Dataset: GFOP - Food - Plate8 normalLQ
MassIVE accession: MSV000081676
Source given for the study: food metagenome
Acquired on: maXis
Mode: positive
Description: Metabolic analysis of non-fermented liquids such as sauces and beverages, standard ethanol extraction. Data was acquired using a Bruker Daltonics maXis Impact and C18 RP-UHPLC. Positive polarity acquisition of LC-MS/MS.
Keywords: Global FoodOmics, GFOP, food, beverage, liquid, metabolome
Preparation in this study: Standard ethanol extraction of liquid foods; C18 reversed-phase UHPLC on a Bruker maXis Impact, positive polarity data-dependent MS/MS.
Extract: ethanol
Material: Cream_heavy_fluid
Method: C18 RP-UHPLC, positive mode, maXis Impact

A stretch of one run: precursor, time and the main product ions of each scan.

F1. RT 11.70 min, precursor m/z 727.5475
184.0729 2
317.2075 2
321.2404 9
322.2426 2
407.3198 3
408.3205 2
409.3322 2
425.3258 2
435.3486 1
447.3101 7
448.3112 3
611.4642 3
639.4940 5
640.4911 2
641.5134 1
686.4377 1
724.5263 3
725.5367 13
727.5480 100

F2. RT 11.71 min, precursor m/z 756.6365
184.0711 4
200.2386 8
224.2385 9
236.2376 100
237.2393 20
254.2496 7
264.2665 5
355.2856 5
546.5596 5
547.5659 3
558.5589 6
560.5778 6
576.5777 23
577.5771 10
738.6308 11
739.6194 8
753.5598 22
754.5655 12

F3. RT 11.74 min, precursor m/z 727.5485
184.0766 14
319.2210 7
321.2422 6
407.3137 5
409.3316 4
447.3083 9
639.4931 6
685.4335 35
686.4379 21
687.4467 8
725.5330 18
727.5457 100

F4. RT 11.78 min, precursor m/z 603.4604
115.9664 2
127.1120 4
265.2537 2
299.2222 12
300.2196 4
321.2031 10
322.2085 4
327.2624 2
383.3165 2
409.3297 2
431.3080 2
437.3653 8
438.3625 3
439.3811 2
459.3438 5
460.3593 2
465.3965 11
466.3905 2
467.4116 3
487.3756 6
488.3764 2
601.4608 2
603.4614 100

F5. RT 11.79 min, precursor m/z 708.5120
439.2039 8
495.2665 64
496.2687 19
551.3298 85
552.3322 32
553.3376 8
607.3917 93
608.3933 44
609.4017 6
663.4547 100
664.4569 44
665.4584 9
705.5520 3
708.5035 4

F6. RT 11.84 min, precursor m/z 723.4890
439.2059 4
495.2673 17
496.2711 5
551.3307 19
552.3314 7
607.3909 18
608.3914 7
663.4539 18
664.4568 7
685.4369 100
686.4379 33
687.4393 5

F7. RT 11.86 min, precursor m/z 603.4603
95.0882 1
97.0993 1
135.1119 1
137.1313 1
155.1437 5
200.2365 1
265.2518 1
299.2213 13
300.2274 2
321.2037 6
322.2111 1
327.2490 1
353.2720 3
355.2840 2
377.2707 1
409.3287 6
410.3335 2
411.3391 1
431.3102 4
432.3150 2
493.4240 13
494.4267 3
495.4319 1
515.4020 6
516.4081 2
603.4591 100

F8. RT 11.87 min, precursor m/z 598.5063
71.0515 9
95.0884 6
109.1031 6
137.1358 6
155.1445 29
265.2554 10
299.2220 100
300.2253 7
327.2549 13
353.2725 18
355.2896 8
409.3309 55
410.3351 19
493.4275 76
494.4314 15
495.4431 7

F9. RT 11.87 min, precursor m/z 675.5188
293.2090 13
294.2096 5
295.2234 4
337.2757 2
381.2982 4
382.3022 2
383.3179 12
384.2958 2
384.3213 3
405.3005 4
409.3323 2
419.2704 6
421.2958 3
495.2651 5
550.4857 2
551.3322 4
587.4680 9
588.4639 3
604.4572 4
607.3843 5
663.4460 3
673.5021 2
675.5180 100

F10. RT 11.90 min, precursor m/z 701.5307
184.0734 2
291.1944 3
293.2086 5
295.2218 1
319.2250 12
320.2234 2
321.2413 3
381.2981 2
383.3137 7
384.3158 2
407.3200 3
408.3238 2
409.3341 8
411.3452 1
419.2755 3
421.2910 2
445.2980 5
447.3036 2
563.4609 2
575.5004 1
576.5096 1
613.4818 6
614.4849 2
615.4958 3
616.4961 3
630.4661 1
699.5226 2
701.5320 100

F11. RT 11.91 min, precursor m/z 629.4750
95.0857 2
123.1136 1
183.1751 2
325.2350 2
327.2548 8
328.2561 4
349.2356 4
350.2376 2
407.3121 4
408.3179 2
409.3337 1
429.2976 5
430.3026 1
491.4119 2
492.4096 1
493.4300 2
513.3907 2
519.4406 7
520.4430 4
541.4216 6
542.4287 2
563.4630 7
629.4774 100

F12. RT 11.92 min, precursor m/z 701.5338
145.0887 1
184.0732 1
291.1933 3
293.2089 8
319.2246 11
320.2262 2
321.2385 3
381.3031 2
383.3160 5
384.3220 2
407.3186 2
409.3303 6
410.3384 2
411.3493 2
419.2762 5
420.2803 2
445.2885 5
446.2955 2
447.3078 2
575.5090 2
576.4987 1
613.4819 9
614.4861 2
615.4935 6
616.5020 1
630.4770 4
699.5184 1
701.5339 100

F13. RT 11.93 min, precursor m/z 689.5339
279.1955 2
293.2069 4
307.2294 2
321.2397 7
355.2840 3
369.3029 3
383.3130 2
397.3288 2
409.3330 1
419.2768 2
447.3082 2
535.4606 2
601.4811 7
602.4818 3
629.4738 5
630.4822 2
686.4423 14
686.7806 1
687.1317 3
687.4449 4
689.5341 100

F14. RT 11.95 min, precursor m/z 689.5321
279.1953 3
293.2122 5
307.2242 2
321.2390 7
322.2472 3
323.2583 2
369.3028 4
383.3188 3
391.2848 2
409.3386 2
419.2823 2
447.3067 3
448.3052 2
601.4798 7
602.4861 5
603.4952 2
629.4781 3
630.4720 2
686.3764 2
686.4396 12
686.8036 4
687.1378 3
687.4615 5
689.5334 100

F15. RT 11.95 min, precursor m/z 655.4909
109.1033 5
200.2369 3
353.2714 6
355.2862 12
356.2848 3
377.2621 4
433.3326 3
455.3070 3
456.3192 3
517.4282 6
545.4521 5
567.4400 4
589.4844 14
590.4810 7
591.4675 3
652.5106 3
655.4908 100

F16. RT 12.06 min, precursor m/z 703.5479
184.0716 3
263.1593 2
291.1958 2
293.2115 2
319.2226 2
321.2413 10
322.2419 2
383.3163 5
405.2974 2
411.3470 2
417.2602 2
445.2894 2
447.3083 2
475.3424 3
476.3378 2
503.3643 2
531.4014 4
532.4069 2
547.4758 3
559.4333 3
587.4669 4
588.4683 2
613.4792 2
614.4717 2
700.5255 2
701.5342 44
703.5472 100

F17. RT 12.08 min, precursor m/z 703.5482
99.0818 1
155.1445 1
184.0770 1
293.2112 4
319.2254 1
321.2397 12
322.2447 4
383.3209 4
384.3154 1
405.2952 1
411.3532 2
419.2735 1
445.2911 1
447.3073 2
453.3563 1
475.3423 5
476.3353 2
503.3707 2
504.3782 1
531.4116 1
547.4738 1
559.4408 2
565.4841 2
587.4661 9
588.4656 2
613.4743 1
701.5334 25
703.5487 100

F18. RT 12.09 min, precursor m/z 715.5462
115.9666 6
319.2247 14
335.2586 7
383.3203 7
397.3307 8
411.3422 7
523.4617 6
545.4528 5
573.4850 28
574.4943 11
589.4871 5
627.5029 9
649.5043 31
650.5080 14
713.4677 5
713.5230 6
713.6218 6
715.5491 100

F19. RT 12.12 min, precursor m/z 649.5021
115.9658 4
127.0360 7
200.2388 6
239.2397 5
327.2582 5
355.2859 11
393.2620 4
421.2959 7
523.4778 14
524.4802 6
525.4752 4
545.4567 17
546.4547 6
647.4794 6
649.4998 100

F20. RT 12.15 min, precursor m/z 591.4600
95.0874 3
115.9642 3
183.1750 5
313.2333 7
327.2571 11
335.2205 5
341.2684 4
349.2319 6
369.3001 12
383.3206 5
391.2833 4
392.2815 3
397.3267 7
411.3475 3
481.4250 22
482.4370 7
503.4068 8
588.5461 3
591.4593 100

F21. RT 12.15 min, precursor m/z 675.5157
127.0326 6
184.0754 8
265.1771 8
293.2130 6
327.2539 5
337.2733 6
355.2794 6
383.3191 5
393.2583 6
549.4798 9
550.4958 8
571.4750 8
587.4665 6
673.5056 13
675.5177 100

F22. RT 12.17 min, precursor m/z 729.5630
109.1023 1
184.0677 1
261.2206 1
293.2084 9
294.2168 1
319.2202 1
321.2406 5
322.2451 1
409.3286 2
411.3431 1
426.3246 1
437.3569 2
438.3672 1
445.2889 1
447.3091 8
448.3146 2
475.3409 1
591.4648 1
613.4756 5
614.4894 2
615.4857 1
641.5176 2
642.5141 1
685.4330 2
726.5417 1
727.4610 2
727.5469 9
729.5651 100

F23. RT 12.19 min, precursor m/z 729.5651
293.2091 5
294.2124 1
319.2188 1
321.2404 9
322.2483 2
409.3336 3
410.3427 1
411.3465 1
425.3251 1
431.3087 1
437.3636 2
447.3080 6
448.3107 2
449.3159 1
613.4784 3
614.4802 1
619.5381 1
620.5241 1
641.5117 5
642.5194 2
685.4219 1
686.4313 1
727.4601 1
727.5491 5
729.5645 100

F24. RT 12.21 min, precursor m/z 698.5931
123.1164 6
239.2349 10
253.2507 7
263.2400 6
293.2071 15
299.2551 10
321.2407 74
383.3169 100
384.3191 27
397.2932 6
409.3336 24
410.3332 6
411.3479 37
412.3570 9
419.2834 7
425.3279 48
426.3321 8
447.3087 31
549.4890 16
565.4832 16
566.4806 7
575.5095 12
577.5221 8
587.4724 8
593.5187 43
594.5249 15
597.4875 8
615.4950 31

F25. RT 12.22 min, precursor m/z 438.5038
115.9644 7
436.4904 4
438.5046 100

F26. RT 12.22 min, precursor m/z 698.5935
109.1031 10
137.1327 11
239.2349 13
271.2249 13
293.2106 33
299.2609 18
321.2391 39
383.3170 100
384.3182 18
397.2943 18
398.2952 9
409.3327 42
410.3387 11
411.3475 40
412.3531 12
419.2731 14
425.3265 35
426.3382 8
437.3597 10
447.3054 30
453.3599 9
549.4915 19
565.4869 22
577.5194 17
587.4612 13
593.5187 42
594.5178 17
615.4984 36

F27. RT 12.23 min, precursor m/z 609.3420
200.2393 3
607.3243 10
609.3405 100

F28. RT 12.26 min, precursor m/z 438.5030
115.9659 3
133.9742 3
436.4930 3
438.5044 100

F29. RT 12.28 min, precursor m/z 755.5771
319.2233 12
320.2283 3
321.2364 3
435.3447 3
437.3622 3
438.3747 2
473.3195 6
639.5085 4
640.4950 3
753.5624 8
755.5815 100

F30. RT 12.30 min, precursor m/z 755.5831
133.9767 2
319.2255 8
320.2304 3
321.2359 3
437.3584 2
473.3225 6
474.3276 4
475.3271 1
639.4965 6
640.5019 2
752.5232 2
753.5217 2
753.5608 3
755.5792 100
